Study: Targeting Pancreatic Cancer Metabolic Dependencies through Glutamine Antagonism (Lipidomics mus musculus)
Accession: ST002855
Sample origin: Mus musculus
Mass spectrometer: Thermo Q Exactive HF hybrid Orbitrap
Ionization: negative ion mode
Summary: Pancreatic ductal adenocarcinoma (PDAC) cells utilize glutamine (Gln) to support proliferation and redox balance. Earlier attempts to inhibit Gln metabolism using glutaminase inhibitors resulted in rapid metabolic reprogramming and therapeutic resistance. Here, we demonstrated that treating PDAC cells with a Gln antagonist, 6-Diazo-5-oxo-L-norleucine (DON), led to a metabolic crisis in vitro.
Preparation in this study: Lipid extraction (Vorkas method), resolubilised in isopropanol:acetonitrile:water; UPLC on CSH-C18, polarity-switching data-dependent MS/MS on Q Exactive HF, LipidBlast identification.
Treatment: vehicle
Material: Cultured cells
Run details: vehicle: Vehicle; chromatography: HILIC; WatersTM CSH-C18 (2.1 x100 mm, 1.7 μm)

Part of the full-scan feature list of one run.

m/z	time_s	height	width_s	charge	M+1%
553.8754	247	1.9e4	8	2	36
629.3113	248	5.9e4	7	1	35
615.2955	248	5.6e4	7	1	33
585.2537	248	3.6e4	7	1	28
697.2990	248	3.0e4	7	1	31
605.2670	248	2.5e4	7	1	31
632.2856	248	2.0e4	7	1	30
797.5803	248	1.8e4	7	1	52
683.2834	248	1.8e4	7	1	23
650.3560	248	1.7e4	5	1	46
711.3146	248	1.5e4	7	1	49
563.2714	248	1.5e4	7	-	-
954.6021	248	1.4e4	4	-	-
608.2412	248	1.3e4	7	-	-
765.2865	248	1.1e4	5	-	-
687.2702	248	1.1e4	5	-	-
563.3018	248	8.5e3	7	-	-
755.2577	248	7.7e3	5	-	-
700.2736	248	7.5e3	7	-	-
563.2824	248	7.2e3	5	-	-
635.2600	248	7.2e3	5	-	-
714.2900	248	7.1e3	7	-	-
793.3178	248	7.0e3	5	-	-
430.9694	248	7.0e3	47	-	-
623.2942	248	6.8e3	5	-	-
673.2546	248	6.7e3	7	-	-
670.2317	248	6.7e3	5	-	-
601.2803	248	6.6e3	5	-	-
667.2574	248	6.6e3	5	-	-
690.2440	248	6.6e3	5	-	-
577.3184	248	6.2e3	5	-	-
689.2398	248	6.2e3	7	-	-
779.3020	250	1.4e4	7	-	-
639.2706	250	1.2e4	7	-	-
546.3183	250	7.4e3	5	-	-
561.3041	250	6.8e3	8	1	33
464.3150	251	5.9e4	7	-	-
417.2782	251	7.1e3	17	1	29
427.3067	251	7.0e3	11	-	-
441.3225	255	2.1e4	18	-	-
466.3305	258	3.8e4	7	1	27
553.8756	260	2.8e4	5	-	-
539.8601	260	8.5e3	8	-	-
469.8542	260	6.7e3	12	-	-
435.3330	261	2.9e4	7	1	27
389.3277	261	1.9e4	7	1	27
425.3046	261	1.5e4	7	1	31
417.3227	261	9.6e3	7	1	21
839.1247	263	1.1e4	5	-	-
943.3766	265	3.6e4	7	1	65
946.3513	265	2.2e4	7	1	68
929.3610	265	6.9e3	7	1	63
467.3204	265	6.2e3	5	-	-
415.3434	268	8.1e3	7	-	-
506.4219	269	1.6e4	7	1	33
461.3491	269	1.5e4	7	1	25
451.3200	269	9.3e3	7	1	25
459.2910	272	2.3e4	5	1	34
395.2958	277	2.8e4	12	1	28
389.3026	277	1.7e4	7	1	25
582.5478	278	7.9e3	8	1	48
610.4099	281	8.7e3	7	-	-
797.1140	282	2.2e4	5	1	42
825.1092	282	1.6e4	5	1	43
419.2960	282	1.0e4	7	-	-
533.4555	284	3.5e4	7	1	36
473.2111	284	1.7e4	8	-	-
555.2144	284	1.5e4	8	1	28
697.4625	284	1.1e4	5	-	-
479.3169	284	8.9e3	7	-	-
651.2341	284	7.6e3	9	1	35
765.4500	284	7.5e3	5	-	-
490.2016	284	7.4e3	7	-	-
637.2180	284	7.0e3	11	1	32
399.2067	284	6.8e3	7	-	-
545.1858	284	6.7e3	9	-	-
353.2310	284	6.6e3	7	-	-
355.1584	284	6.5e3	7	-	-
393.2947	284	6.4e3	118	-	-
365.2521	284	6.3e3	5	-	-
405.2237	285	5.7e4	8	1	19
419.2396	285	5.4e4	8	1	22
587.5085	285	3.7e4	7	1	41
487.2270	285	3.6e4	8	1	21
501.2427	285	2.4e4	8	1	26
440.2841	285	2.2e4	7	1	28
615.4591	285	1.9e4	7	-	-
422.2141	285	1.9e4	7	1	21
395.1948	285	1.8e4	8	1	19
569.2303	285	1.6e4	8	1	24
413.2227	285	1.5e4	7	1	25
479.1677	285	1.2e4	7	1	41
477.1981	285	1.1e4	8	-	-
375.1828	285	1.0e4	7	-	-
391.2083	285	9.6e3	8	1	23
504.2173	285	9.6e3	7	1	25
583.2462	285	9.2e3	9	1	23
481.2100	285	8.8e3	7	-	-
463.1827	285	8.6e3	8	-	-
683.4468	285	7.8e3	5	-	-
429.1985	285	7.6e3	7	-	-
511.4735	285	7.6e3	5	-	-
397.1646	285	7.3e3	7	-	-
495.2257	285	6.6e3	8	-	-
479.3746	285	6.4e3	12	-	-
563.2135	285	6.2e3	8	-	-
601.4435	285	6.2e3	5	-	-
385.2365	288	1.0e4	16	-	-
553.8756	289	1.9e4	11	-	-
369.2409	289	8.5e3	42	-	-
539.8599	289	7.9e3	12	-	-
461.3491	292	5.4e4	7	1	26
437.3044	292	4.1e4	7	1	26
447.3332	292	2.4e4	7	1	31
483.3277	292	7.2e3	9	-	-
350.2397	293	8.5e3	7	-	-
391.2652	293	6.9e3	33	-	-
423.1806	293	6.2e3	7	1	43
366.2264	294	6.6e4	7	1	20
445.2553	294	3.5e4	7	1	20
431.2395	294	3.4e4	7	1	27
613.5243	294	2.1e4	7	1	37
513.2426	294	2.1e4	7	1	20
527.2585	294	1.5e4	7	1	26
466.2998	294	1.4e4	7	-	-
595.2464	294	1.1e4	8	1	27
421.2108	294	1.1e4	7	-	-
448.2297	294	1.1e4	7	-	-
401.1983	294	9.8e3	7	-	-
499.2273	294	9.6e3	7	-	-
581.2307	294	9.3e3	7	-	-
439.2383	294	8.2e3	7	-	-
503.2142	294	7.0e3	7	-	-
417.2240	294	6.6e3	7	-	-
839.4890	294	6.4e3	5	-	-
401.3276	297	2.5e4	7	1	24
483.3809	298	5.3e4	6	1	27
486.3555	298	4.7e4	6	1	25
459.3365	298	3.6e4	6	1	21
469.3651	298	2.6e4	6	1	28
463.3648	300	7.5e3	7	-	-
553.8758	304	2.2e4	9	-	-
443.3384	305	6.4e3	7	-	-
417.3227	311	2.5e4	7	1	23
815.4889	313	7.4e3	7	1	55
435.3272	314	8.2e3	7	-	-
539.8598	315	7.2e3	9	-	-
558.4020	315	7.0e3	7	-	-
706.4683	318	7.3e3	8	1	29
407.2959	318	7.0e3	9	1	35
765.4730	323	1.2e4	7	1	40
553.8756	326	2.4e4	6	1	16
539.8600	326	6.3e3	11	-	-
689.4413	328	6.2e3	6	-	-
492.3467	329	2.6e4	7	1	28
407.2959	332	2.2e4	8	1	31
365.2675	333	6.2e4	8	1	22
351.2520	333	3.7e4	11	-	-
368.2420	333	3.0e4	8	1	14
433.2551	333	1.6e4	11	1	32
447.2709	333	1.5e4	8	1	28
727.2677	333	1.2e4	6	-	-
515.2582	333	1.1e4	8	1	28
615.5400	333	7.7e3	8	1	53
583.2462	333	6.5e3	20	1	31
450.2456	334	6.8e3	8	-	-
873.4919	336	1.2e4	7	1	45
691.4571	336	8.4e3	7	1	52
459.3276	340	6.6e3	8	-	-
841.5042	342	4.1e4	7	1	59
463.3646	345	1.5e4	6	1	25
453.3358	345	9.9e3	5	1	34
417.3591	345	8.0e3	6	-	-
589.3885	345	6.5e3	12	-	-
717.4727	349	6.4e4	7	1	45
867.5203	349	2.2e4	7	1	71
927.5391	353	7.9e3	12	1	49
746.1699	355	6.6e3	8	1	63
767.4885	357	3.6e4	7	1	57
365.2850	357	6.3e3	5	-	-
459.3275	358	1.1e4	7	1	40
507.2723	358	9.3e3	5	-	-
817.5045	359	4.7e4	9	1	49
615.4043	359	7.6e3	10	1	38
732.4837	362	6.3e3	9	-	-
793.5043	363	1.9e4	7	1	52
553.8756	364	2.3e4	5	-	-
414.3594	368	6.4e3	8	-	-
843.5195	370	6.2e3	7	1	62
459.3274	371	1.8e4	8	1	46
539.8598	372	9.2e3	12	-	-
596.8949	372	7.5e3	7	-	-
743.4885	374	4.4e4	8	1	46
553.8755	377	2.9e4	7	1	14
598.8942	377	6.9e3	10	-	-
501.2427	379	2.1e4	8	1	30
441.2538	379	1.8e4	8	1	24
805.5043	379	1.2e4	7	1	48
509.2412	379	1.2e4	7	1	25
532.2483	379	1.0e4	8	-	-
491.2139	379	7.9e3	8	1	27
426.2006	379	7.5e3	8	-	-
427.2380	379	7.5e3	8	-	-
433.2550	380	6.9e4	8	1	21
447.2708	380	5.8e4	8	1	23
589.5185	380	4.2e4	5	1	37
515.2581	380	3.9e4	8	1	28
615.5398	380	3.5e4	8	1	38
468.3153	380	3.3e4	7	1	24
423.2265	380	2.4e4	7	1	19
529.2739	380	2.1e4	7	1	24
450.2454	380	2.1e4	7	1	24
671.5221	380	2.1e4	7	1	36
597.2618	380	1.8e4	8	1	26
583.2461	380	1.8e4	8	1	30
379.2525	380	1.7e4	7	-	-
567.5365	380	1.7e4	5	1	42
403.2139	380	1.6e4	7	-	-
507.1989	380	1.3e4	7	-	-
425.1960	380	1.1e4	8	-	-
505.2297	380	1.1e4	8	-	-
457.2299	380	1.0e4	7	-	-
523.2568	380	1.0e4	8	1	25
665.2496	380	1.0e4	8	1	20
753.5254	380	9.5e3	5	-	-
381.2483	380	9.0e3	7	-	-
843.5197	380	8.6e3	8	1	61
611.2775	380	8.2e3	7	-	-
674.4961	380	7.8e3	7	-	-
508.2032	380	7.8e3	7	-	-
657.5063	380	6.9e3	5	-	-
739.5098	380	6.9e3	5	-	-
573.2172	380	6.5e3	10	-	-
463.3464	380	6.4e3	5	-	-
729.6267	380	6.2e3	8	1	40
518.2326	381	6.8e3	9	-	-
779.4732	384	3.7e4	8	1	43
403.3433	384	9.2e3	7	-	-
829.4892	387	1.2e4	8	1	42
793.5040	388	1.7e4	16	1	49
819.5195	388	9.5e3	7	1	47
387.0267	391	1.5e4	5	-	-
665.4410	391	1.0e4	8	1	40
457.9887	391	7.8e3	18	-	-
469.0296	391	7.2e3	7	-	-
463.0128	391	7.0e3	10	-	-
537.0173	391	6.8e3	5	-	-
407.2960	393	1.0e4	9	1	24
887.4924	394	1.1e4	9	1	46
514.3865	396	4.4e4	7	1	31
511.4120	396	3.4e4	7	1	39
487.3678	396	1.8e4	7	1	30
497.3966	396	1.7e4	8	1	32
731.4887	396	1.2e4	7	1	35
596.8943	397	1.3e4	9	-	-
708.4836	398	2.9e4	8	1	41
855.5047	400	4.3e4	7	1	47
553.8757	402	2.1e4	12	-	-
730.4679	402	7.7e3	9	1	55
691.4569	404	3.5e4	8	1	33
731.5361	405	2.5e4	7	1	43
779.4735	405	8.0e3	14	-	-
409.3115	409	6.6e3	5	-	-
407.2960	410	2.8e4	8	1	27
553.8755	413	1.6e4	14	-	-
422.9323	413	8.0e3	12	-	-
793.5042	414	3.7e4	7	1	46
769.5041	415	1.9e4	12	1	44
743.4886	415	1.0e4	8	1	39
802.4868	417	7.2e3	12	1	43
717.4726	418	3.8e4	8	1	42
720.4836	418	1.4e4	12	1	50
357.3166	423	1.4e4	7	1	31
937.5087	423	6.6e3	8	1	65
757.5042	423	6.5e3	7	-	-
767.4886	425	9.2e3	8	1	60
770.5077	429	8.8e3	8	-	-
539.8598	429	8.4e3	7	-	-
596.8943	429	7.0e3	5	-	-
784.5151	429	6.6e3	9	1	47
437.3428	429	6.5e3	17	1	39
901.5232	430	3.0e4	8	1	57
553.8757	430	2.6e4	5	-	-
904.4977	430	8.8e3	8	1	58
877.4786	430	8.6e3	9	1	54
983.5269	430	8.2e3	7	1	62
887.5083	430	6.4e3	8	1	59
969.5104	430	6.2e3	7	1	47
719.4883	432	5.1e4	8	1	47
591.4040	432	1.5e4	10	1	37
828.5023	432	1.1e4	8	1	37
842.5183	432	7.0e3	7	1	67
746.4993	434	2.4e4	7	1	46
564.3448	435	4.1e4	8	1	36
845.5096	435	1.3e4	7	1	48
963.5236	435	1.1e4	8	1	68
793.4882	436	6.2e3	16	1	49
553.8755	439	2.1e4	7	1	16
831.5046	439	1.7e4	17	1	55
743.4887	442	6.3e3	12	-	-
617.4197	447	3.9e4	14	1	38
719.5358	447	8.2e3	7	1	39
845.5353	448	7.0e3	8	1	50
827.5074	450	2.6e4	8	1	50
830.4819	450	1.0e4	8	1	34
909.5105	450	8.1e3	8	1	59
803.4627	450	6.9e3	8	1	56
895.4945	450	6.7e3	8	1	39
813.4913	450	6.3e3	7	1	69
869.5201	454	1.1e4	8	1	49
841.5248	454	7.2e3	7	1	50
831.5047	456	3.9e4	8	1	48
734.4994	456	3.0e4	12	1	38
1151.7076	457	1.3e4	8	1	70
820.1888	459	9.7e3	7	1	62
539.8601	459	8.2e3	7	-	-
877.5230	459	7.2e3	8	1	41
553.8756	460	2.2e4	5	-	-
598.8942	460	7.5e3	5	-	-
643.4356	461	3.7e4	20	1	48
810.5310	461	1.1e4	7	1	36
658.4466	463	8.3e3	7	1	29
821.5357	465	4.5e4	8	1	57
693.4514	467	9.2e3	10	1	39
857.5203	469	5.2e4	9	1	50
761.5184	471	2.4e4	9	1	28
913.5084	471	8.9e3	7	-	-
963.5241	471	8.1e3	7	1	43
553.8754	476	1.6e4	5	-	-
748.5150	476	1.3e4	20	1	39
927.3815	476	6.2e3	7	-	-
836.5465	477	1.9e4	9	1	54
535.3039	477	9.2e3	8	1	28
797.5359	480	8.9e3	8	1	36
443.9728	480	6.7e3	372	-	-
787.5341	481	9.4e3	10	1	33
806.4995	482	2.8e4	8	-	-
853.5230	482	9.4e3	13	1	56
989.5394	482	7.8e3	11	1	62
869.5202	484	1.4e4	7	1	51
841.5252	485	2.5e4	8	1	50
939.5242	485	1.0e4	7	1	63
553.8755	490	1.9e4	5	-	-
854.4973	490	8.8e3	10	-	-
720.5200	490	7.4e3	12	1	33
832.5151	492	4.3e4	13	-	-
889.5079	493	2.2e4	8	1	53
971.5111	493	6.5e3	9	1	57
867.5410	494	6.5e4	9	1	54
774.5305	494	1.5e4	17	1	45
949.5446	494	6.5e3	10	-	-
786.5305	499	2.4e4	10	1	46
831.5046	499	1.1e4	7	-	-
760.5141	502	2.2e4	10	1	44
939.5236	503	5.4e4	8	1	51
1021.5270	503	1.8e4	8	1	51
942.4978	503	1.6e4	8	1	39
915.4805	503	1.5e4	8	1	46
1007.5107	503	9.7e3	8	1	65
925.5075	503	9.1e3	8	1	50
977.4685	503	9.0e3	7	1	50
1089.5134	503	6.6e3	5	1	42
997.4825	503	6.2e3	8	-	-
901.5068	506	1.4e4	8	1	37
754.4653	506	1.2e4	9	1	38
1065.5136	506	8.5e3	8	1	50
973.4829	506	6.3e3	8	1	55
915.5234	507	6.3e4	9	1	54
997.5268	507	2.1e4	9	1	54
891.4791	507	1.5e4	10	1	69
918.4982	507	1.4e4	9	1	49
983.5106	507	1.2e4	10	1	58
553.8753	507	9.9e3	7	-	-
953.4691	507	9.2e3	9	1	40
931.4886	507	7.8e3	8	-	-
693.4723	508	3.8e4	8	1	41
759.5196	510	3.1e4	9	1	39
734.4764	510	1.7e4	7	1	37
821.5363	510	7.6e3	7	-	-
797.5351	512	1.8e4	21	1	54
409.3114	512	9.1e3	8	-	-
836.5469	515	2.3e4	8	1	51
659.5142	515	1.3e4	6	1	40
709.5068	515	1.3e4	9	1	51
869.5260	515	1.0e4	6	1	36
897.5582	515	9.2e3	8	1	42
791.5102	515	7.6e3	9	1	48
719.5356	516	6.5e4	8	1	42
782.4994	516	4.4e4	8	1	40
815.5547	516	3.5e4	6	1	46
801.5387	516	3.1e4	9	1	45
736.5263	516	1.7e4	6	-	-
951.5244	516	1.7e4	9	1	52
818.5298	516	8.0e3	8	-	-
771.4983	516	7.1e3	8	-	-
1025.4677	516	7.0e3	9	1	98
804.4821	516	6.8e3	8	-	-
1047.5425	518	2.8e4	12	1	58
812.5461	518	2.6e4	9	1	63
941.4943	518	2.2e4	9	-	-
